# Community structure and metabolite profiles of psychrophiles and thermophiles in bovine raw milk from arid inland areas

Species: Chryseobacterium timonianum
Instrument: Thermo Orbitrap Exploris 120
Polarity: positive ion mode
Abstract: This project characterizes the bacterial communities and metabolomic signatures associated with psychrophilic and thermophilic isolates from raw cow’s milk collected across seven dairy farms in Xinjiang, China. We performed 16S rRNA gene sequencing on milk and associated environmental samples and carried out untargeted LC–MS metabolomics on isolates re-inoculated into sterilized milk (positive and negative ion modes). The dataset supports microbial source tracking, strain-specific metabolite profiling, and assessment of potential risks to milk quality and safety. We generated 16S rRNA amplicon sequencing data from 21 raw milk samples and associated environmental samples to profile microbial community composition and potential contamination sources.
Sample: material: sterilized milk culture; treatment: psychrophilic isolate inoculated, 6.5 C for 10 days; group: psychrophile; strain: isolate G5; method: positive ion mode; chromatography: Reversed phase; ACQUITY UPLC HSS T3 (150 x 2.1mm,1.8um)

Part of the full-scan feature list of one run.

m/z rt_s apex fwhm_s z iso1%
448.2913 422 3.4e6 3 1 28
361.2228 422 2.5e6 3 1 30
456.1690 422 1.5e6 3 1 21
430.1932 422 8.6e5 2 2 32
249.5932 422 7.8e5 3 - -
217.0347 422 7.5e5 3 - -
503.1580 422 7.3e5 3 1 36
259.1544 422 6.6e5 3 - -
441.1894 422 5.8e5 2 - -
270.1066 422 5.4e5 3 2 31
269.1387 422 5.1e5 2 - -
185.0811 422 4.8e5 3 - -
466.2416 422 4.4e5 3 - -
853.1991 423 3.8e5 6 - -
336.3268 423 1.9e7 5 1 22
312.3268 423 1.5e7 8 1 21
319.3000 423 1.0e6 5 - -
397.4045 423 4.1e5 15 - -
228.2325 424 1.0e6 3 1 18
570.4222 424 4.5e5 7 - -
479.2631 424 1.7e6 3 1 28
295.1732 424 8.8e5 3 - -
502.3176 424 4.6e6 3 1 34
457.2815 424 7.0e5 3 1 38
507.2725 425 6.3e6 3 1 31
485.2906 425 5.3e6 3 1 31
530.3488 425 2.9e6 3 1 53
526.3963 425 6.3e5 6 - -
482.3701 425 5.9e5 5 - -
308.2590 425 1.5e6 2 1 17
528.3331 425 9.3e5 2 1 39
487.3249 425 8.5e5 5 - -
443.2988 425 7.6e5 6 - -
399.2725 425 7.1e5 5 - -
438.3434 425 5.2e5 6 1 31
298.3110 426 2.6e6 5 1 23
339.2323 426 5.3e5 3 - -
851.0183 426 5.3e5 5 - -
847.2185 426 5.5e5 6 - -
360.3269 427 7.9e5 5 - -
